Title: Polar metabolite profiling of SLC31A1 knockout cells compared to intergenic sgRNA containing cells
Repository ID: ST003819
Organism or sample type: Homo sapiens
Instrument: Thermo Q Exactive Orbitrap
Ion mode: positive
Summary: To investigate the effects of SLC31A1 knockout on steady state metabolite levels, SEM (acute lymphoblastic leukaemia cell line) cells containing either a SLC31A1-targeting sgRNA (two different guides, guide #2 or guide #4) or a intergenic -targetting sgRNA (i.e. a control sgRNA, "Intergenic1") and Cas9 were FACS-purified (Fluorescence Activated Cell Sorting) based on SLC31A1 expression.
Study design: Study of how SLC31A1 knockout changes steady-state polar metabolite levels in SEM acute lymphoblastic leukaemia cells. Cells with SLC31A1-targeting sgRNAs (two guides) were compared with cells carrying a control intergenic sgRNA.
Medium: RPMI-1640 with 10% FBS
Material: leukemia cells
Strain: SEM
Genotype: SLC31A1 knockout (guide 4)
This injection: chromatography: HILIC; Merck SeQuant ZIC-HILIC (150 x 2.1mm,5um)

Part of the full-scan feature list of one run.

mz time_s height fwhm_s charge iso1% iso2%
251.070 467 2.7e5 11 - - -
295.057 467 2.3e5 46 - - -
190.084 468 1.2e6 14 - - -
168.029 468 4.2e5 22 - - -
334.124 468 3.4e5 16 - - -
313.175 468 3.0e5 36 - - -
358.124 468 2.9e5 17 - - -
400.174 468 2.6e5 13 - - -
150.055 468 2.5e5 9 - - -
137.071 469 1.6e6 30 - - -
248.113 469 1.3e6 26 - - -
262.139 469 8.4e5 31 - - -
386.107 469 2.6e5 14 - - -
317.097 469 2.5e5 10 - - -
360.128 469 2.4e5 29 - - -
135.055 469 2.4e5 11 - - -
346.124 471 4.5e5 28 - - -
240.050 471 3.1e5 29 - - -
200.092 471 3.0e5 33 - - -
75.076 471 2.7e5 6 - - -
197.056 471 2.6e5 25 - - -
788.612 471 2.2e5 21 - - -
276.071 472 2.2e6 15 1 12 -
230.027 472 1.9e6 24 - - -
198.076 472 1.0e6 26 - - -
413.139 472 5.3e5 11 - - -
443.150 472 3.3e5 8 - - -
200.075 472 3.0e5 11 - - -
228.050 472 2.8e5 22 - - -
402.102 472 2.8e5 22 - - -
248.124 472 2.8e5 6 - - -
218.113 472 2.7e5 8 - - -
232.101 472 2.6e5 39 - - -
279.159 472 2.2e5 48 - - -
434.128 472 2.2e5 32 - - -
174.040 473 1.1e6 26 - - -
228.098 473 6.0e5 15 - - -
212.084 473 5.0e5 32 - - -
160.133 473 3.8e5 5 - - -
200.067 473 3.7e5 15 - - -
325.103 473 3.3e5 34 - - -
214.119 473 3.2e5 7 - - -
383.217 473 2.6e5 53 - - -
390.102 473 2.6e5 23 - - -
284.124 473 2.6e5 20 - - -
204.134 473 2.5e5 9 - - -
208.045 474 1.6e6 31 - - -
177.087 474 1.3e6 16 - - -
147.029 474 7.3e5 28 - - -
138.076 474 5.6e5 34 - - -
236.014 474 4.5e5 24 - - -
316.064 474 3.9e5 16 - - -
308.133 474 3.1e5 40 - - -
215.094 474 3.1e5 46 - - -
348.091 474 2.4e5 14 - - -
235.129 474 2.4e5 36 - - -
269.076 475 6.6e5 40 - - -
389.118 475 5.6e5 18 - - -
357.129 475 3.3e5 21 - - -
275.100 475 3.0e5 8 - - -
250.051 475 2.8e5 21 - - -
242.102 475 2.8e5 8 - - -
378.139 475 2.6e5 34 - - -
216.047 476 1.0e6 12 - - -
144.102 476 7.6e5 9 - - -
267.119 476 7.0e5 9 - - -
264.071 476 4.6e5 20 - - -
403.084 476 4.6e5 21 - - -
317.134 476 3.4e5 43 - - -
157.032 476 2.8e5 8 - - -
272.113 476 2.8e5 14 - - -
272.124 476 2.5e5 11 - - -
224.055 476 2.5e5 23 - - -
285.071 476 2.3e5 21 - - -
306.081 476 2.2e5 16 - - -
318.129 477 1.5e6 14 - - -
148.060 477 1.5e6 16 - - -
318.080 477 1.2e6 17 - - -
190.035 477 9.8e5 29 - - -
276.118 477 6.1e5 14 - - -
140.071 477 5.7e5 23 - - -
224.103 477 5.4e5 14 - - -
212.106 477 5.2e5 32 - - -
184.108 477 3.0e5 13 - - -
146.165 477 2.9e5 25 - - -
178.123 477 2.9e5 28 - - -
315.129 477 2.9e5 12 - - -
268.092 477 2.5e5 10 - - -
239.066 477 2.5e5 24 - - -
212.177 477 2.3e5 23 - - -
85.028 477 2.3e5 16 - - -
154.097 479 5.1e5 17 - - -
212.104 479 5.0e5 32 - - -
385.124 479 2.7e5 23 - - -
168.069 479 2.3e5 34 - - -
232.129 480 1.6e6 30 - - -
258.058 480 1.1e6 15 - - -
176.055 480 1.0e6 14 - - -
165.066 480 9.9e5 13 - - -
172.024 480 7.9e5 15 - - -
345.092 480 4.1e5 13 - - -
438.123 480 3.1e5 17 - - -
372.091 480 2.6e5 24 - - -
424.144 480 2.5e5 12 - - -
131.082 480 2.4e5 24 - - -
170.045 481 2.3e6 17 - - -
188.055 481 9.6e5 21 - - -
270.097 481 7.9e5 31 - - -
193.061 481 7.1e5 12 - - -
320.145 481 5.0e5 28 - - -
300.107 481 4.9e5 76 - - -
290.134 481 4.7e5 37 - - -
182.092 481 4.0e5 25 - - -
208.060 481 3.8e5 36 - - -
277.111 481 3.8e5 24 - - -
332.108 481 3.8e5 12 - - -
242.113 481 2.8e5 20 - - -
290.123 481 2.7e5 16 - - -
122.060 481 2.6e5 9 - - -
277.089 481 2.6e5 9 - - -
396.149 481 2.4e5 23 - - -
168.138 481 2.3e5 21 - - -
200.103 482 1.5e6 21 - - -
158.081 482 1.3e6 21 - - -
212.087 482 5.6e5 10 - - -
293.134 482 5.4e5 48 - - -
345.080 482 3.9e5 26 - - -
317.047 482 3.9e5 13 - - -
363.139 482 3.5e5 40 - - -
335.116 482 2.6e5 31 - - -
166.097 482 2.5e5 9 - - -
139.087 482 2.4e5 10 - - -
218.066 483 1.3e6 20 - - -
287.076 483 9.7e5 17 - - -
293.106 483 6.6e5 32 - - -
345.129 483 4.8e5 64 - - -
142.134 483 3.7e5 47 - - -
220.129 483 3.5e5 25 - - -
240.107 483 3.2e5 28 - - -
105.066 483 3.0e5 9 - - -
398.128 483 2.9e5 34 - - -
373.074 483 2.8e5 15 - - -
314.134 483 2.4e5 16 - - -
308.097 484 1.2e6 23 - - -
215.052 484 1.1e6 9 - - -
386.994 484 7.7e5 12 - - -
199.108 484 7.6e5 15 - - -
157.050 484 6.7e5 14 - - -
266.066 484 4.9e5 14 - - -
295.092 484 3.3e5 40 - - -
233.077 484 3.0e5 9 - - -
273.119 484 2.7e5 12 - - -
305.106 484 2.4e5 8 - - -
426.987 485 8.4e5 10 - - -
166.071 485 3.6e5 31 - - -
195.038 485 3.2e5 10 - - -
244.093 485 2.9e5 25 - - -
189.106 485 2.8e5 11 - - -
197.056 485 2.3e5 8 - - -
206.066 487 1.6e6 12 - - -
306.075 487 1.3e6 16 - - -
239.102 487 1.2e6 17 - - -
112.039 487 9.6e5 48 - - -
302.097 487 5.5e5 13 - - -
212.085 487 5.2e5 22 - - -
810.131 487 5.0e5 13 - - -
213.094 487 3.6e5 22 - - -
247.100 487 3.5e5 22 - - -
143.045 487 3.2e5 9 - - -
396.113 487 2.9e5 25 - - -
105.074 487 2.8e5 41 - - -
275.075 487 2.5e5 20 - - -
279.159 487 2.3e5 17 - - -
246.058 488 2.0e6 9 - - -
385.128 488 5.6e5 16 - - -
146.045 488 4.4e5 22 - - -
161.056 488 4.3e5 8 - - -
278.027 488 3.5e5 8 - - -
262.032 488 3.0e5 5 - - -
217.118 488 2.9e5 14 - - -
213.123 488 2.7e5 52 - - -
272.124 488 2.4e5 11 - - -
188.092 489 8.6e5 48 - - -
376.134 489 5.2e5 49 - - -
265.082 489 3.2e5 11 - - -
322.160 489 3.0e5 17 - - -
240.098 489 2.7e5 10 - - -
412.144 489 2.5e5 10 - - -
375.139 489 2.3e5 17 - - -
375.150 490 3.8e5 33 - - -
273.079 491 7.9e5 48 - - -
230.102 491 6.0e5 40 - - -
206.056 491 5.7e5 9 - - -
148.097 491 3.5e5 9 - - -
244.129 492 7.3e5 16 - - -
74.024 492 4.5e5 10 - - -
159.096 492 3.3e5 6 - - -
259.100 492 2.8e5 16 - - -
172.108 492 2.8e5 10 - - -
163.071 494 5.0e5 13 - - -
241.022 494 3.7e5 5 - - -
151.029 494 3.6e5 14 - - -
170.129 495 9.7e5 23 - - -
124.087 495 8.0e5 378 - - -
343.113 495 6.7e5 63 - - -
167.037 495 4.9e5 8 - - -
270.108 495 4.3e5 38 - - -
415.134 495 4.0e5 61 - - -
236.102 495 3.3e5 11 - - -
75.026 495 2.7e5 9 - - -
243.047 496 2.3e6 17 - - -
221.065 496 1.5e6 14 - - -
236.150 496 6.3e5 11 - - -
375.083 496 4.9e5 5 - - -
81.045 496 4.9e5 22 - - -
140.082 496 4.4e5 17 - - -
213.050 496 4.3e5 72 - - -
203.084 496 3.9e5 7 - - -
203.058 497 1.8e6 13 - - -
203.144 497 1.1e6 14 - - -
218.102 497 7.7e5 68 - - -
168.042 497 7.4e5 11 - - -
347.088 497 7.3e5 14 - - -
250.071 497 6.9e5 16 - - -
137.029 497 4.9e5 10 - - -
130.159 497 4.9e5 139 - - -
248.124 497 3.7e5 16 - - -
175.060 497 3.3e5 21 - - -
95.024 497 3.2e5 7 - - -
281.134 497 2.9e5 17 - - -
330.129 497 2.7e5 16 - - -
95.060 498 6.7e5 14 - - -
138.032 498 6.2e5 10 - - -
297.107 498 5.6e5 23 - - -
247.129 498 4.8e5 18 - - -
178.061 498 4.4e5 11 - - -
108.031 498 4.1e5 8 - - -
187.126 498 3.2e5 33 - - -
191.164 498 2.8e5 11 - - -
306.129 498 2.5e5 7 - - -
373.123 499 1.4e6 23 - - -
186.053 499 1.2e6 11 - - -
127.050 499 1.1e6 14 - - -
127.039 499 7.6e5 18 - - -
348.128 499 6.6e5 42 - - -
209.092 499 5.5e5 14 - - -
316.113 499 3.8e5 26 - - -
274.111 499 3.8e5 17 - - -
118.050 499 2.9e5 14 - - -
271.092 500 2.1e6 26 1 19 -
216.050 500 2.0e6 32 - - -
303.118 500 2.0e6 19 - - -
208.072 500 7.6e5 16 - - -
150.038 500 4.0e5 8 - - -
346.123 500 2.4e5 5 - - -
106.086 502 1.5e6 19 - - -
354.082 502 1.2e6 11 - - -
326.087 502 1.0e6 21 - - -
151.050 502 7.3e5 14 - - -
207.097 502 7.0e5 23 - - -
330.118 502 5.0e5 49 - - -
272.087 502 4.8e5 14 - - -
185.068 502 4.6e5 8 - - -
150.055 502 4.5e5 14 - - -
403.134 502 4.2e5 51 - - -
306.014 502 3.9e5 10 - - -
256.092 502 3.8e5 47 - - -
239.055 502 3.7e5 26 - - -
424.144 502 3.5e5 24 - - -
178.123 502 3.1e5 15 - - -
204.106 502 2.9e5 29 - - -
416.118 502 2.6e5 10 - - -
196.060 503 2.1e6 14 - - -
328.103 503 1.1e6 14 - - -
178.050 503 7.0e5 10 - - -
194.118 503 6.7e5 86 - - -
145.069 503 4.5e5 29 - - -
326.107 503 4.4e5 39 - - -
240.050 503 4.3e5 34 - - -
259.100 503 3.1e5 11 - - -
360.128 503 2.6e5 21 - - -
279.118 504 1.1e6 26 - - -
284.076 504 1.0e6 64 - - -
189.037 504 1.0e6 9 - - -
344.098 504 9.2e5 29 - - -
305.097 504 8.4e5 11 - - -
333.081 504 4.9e5 39 - - -
342.048 504 4.8e5 8 - - -
98.984 504 4.8e5 8 - - -
104.034 504 3.6e5 8 - - -
309.129 504 2.9e5 17 - - -
333.059 504 2.6e5 6 - - -
180.087 505 9.1e5 15 - - -
164.055 505 8.7e5 13 - - -
304.066 505 8.5e5 21 - - -
374.108 505 8.3e5 29 - - -
269.039 505 8.1e5 9 - - -
262.049 505 7.2e5 11 - - -
173.021 505 7.1e5 8 - - -
376.123 505 6.1e5 54 - - -
233.085 505 6.0e5 28 - - -
174.040 505 5.0e5 11 - - -
295.050 505 4.7e5 9 - - -
344.064 505 4.1e5 8 - - -
325.103 505 3.5e5 34 - - -
174.059 505 3.5e5 18 - - -
245.077 506 1.7e6 15 - - -
307.113 506 1.4e6 13 - - -
332.097 506 1.2e6 33 - - -
301.102 506 1.2e6 36 - - -
297.097 506 1.1e6 11 - - -
300.071 506 9.2e5 25 - - -
268.045 506 8.3e5 11 - - -
332.064 506 8.2e5 9 - - -
233.066 506 8.2e5 14 - - -
330.081 506 6.7e5 28 - - -
227.055 506 5.2e5 9 - - -
282.060 506 5.2e5 23 - - -
406.133 506 4.4e5 44 - - -
378.102 506 4.4e5 67 - - -
247.045 506 4.2e5 5 - - -
96.044 506 3.8e5 24 - - -
386.107 506 3.8e5 56 - - -
402.102 506 3.2e5 14 - - -
208.060 506 2.8e5 19 - - -
168.029 506 2.5e5 6 - - -
181.061 507 1.6e6 11 - - -
258.110 507 1.4e6 11 - - -
362.108 507 1.1e6 23 - - -
175.071 507 7.4e5 30 - - -
398.071 507 7.2e5 10 - - -
281.067 507 7.1e5 11 - - -
299.123 507 6.5e5 13 - - -
337.019 507 6.2e5 9 - - -
335.108 507 5.5e5 22 - - -
297.027 507 5.5e5 9 - - -
193.082 507 5.2e5 14 - - -
157.032 507 5.0e5 32 - - -
239.066 507 4.5e5 25 - - -
388.123 507 4.0e5 32 - - -
400.124 507 3.9e5 15 - - -
119.034 507 3.5e5 7 - - -
226.082 507 3.5e5 7 - - -
487.085 507 2.6e5 5 - - -
445.145 507 2.6e5 7 - - -
430.134 507 2.5e5 10 - - -
235.092 508 2.3e6 22 - - -
125.035 508 1.7e6 9 - - -
275.087 508 1.7e6 30 - - -
319.006 508 1.5e6 11 - - -
292.150 508 9.1e5 34 - - -
183.040 508 8.7e5 11 - - -
315.118 508 8.4e5 36 - - -
471.125 508 7.0e5 11 - - -
329.097 508 6.4e5 30 - - -
128.071 508 5.7e5 23 - - -
348.092 508 5.6e5 36 - - -
166.061 508 5.2e5 8 - - -
146.045 508 4.8e5 26 - - -
218.079 508 4.4e5 9 - - -
356.118 508 4.1e5 19 - - -
312.071 508 3.7e5 30 - - -
390.102 508 3.4e5 40 - - -
319.102 508 3.1e5 13 - - -
340.102 508 3.1e5 15 - - -
113.071 508 2.4e5 7 - - -
303.049 510 1.5e6 11 - - -
315.080 510 1.1e6 15 - - -
133.069 510 1.0e6 28 - - -
296.097 510 6.0e5 26 - - -
360.092 510 5.1e5 39 - - -
270.060 510 5.1e5 31 - - -
163.050 510 4.8e5 14 - - -
422.129 510 4.7e5 32 - - -
305.001 510 3.7e5 8 - - -
180.066 510 2.5e5 8 - - -
228.086 511 1.4e6 17 - - -
226.092 511 7.0e5 19 - - -
302.052 511 4.3e5 10 - - -
319.023 511 4.0e5 9 - - -
224.055 511 3.8e5 44 - - -
147.076 511 3.5e5 13 - - -
329.004 511 3.2e5 13 - - -
414.102 511 3.1e5 16 - - -
418.133 511 3.1e5 7 - - -
335.144 511 3.0e5 71 - - -
247.140 512 1.5e6 11 - - -
196.073 513 1.4e6 11 - - -
299.087 513 9.8e5 18 - - -
194.085 515 1.3e6 55 - - -
283.092 515 7.7e5 40 - - -
308.134 515 3.1e5 21 - - -
302.086 516 2.1e6 26 - - -
275.123 516 1.5e6 15 - - -
234.077 516 1.3e6 20 - - -
286.055 516 9.4e5 10 - - -
124.063 516 9.4e5 11 - - -
394.134 516 8.6e5 25 - - -
207.040 516 4.9e5 14 - - -
255.061 516 3.8e5 10 - - -
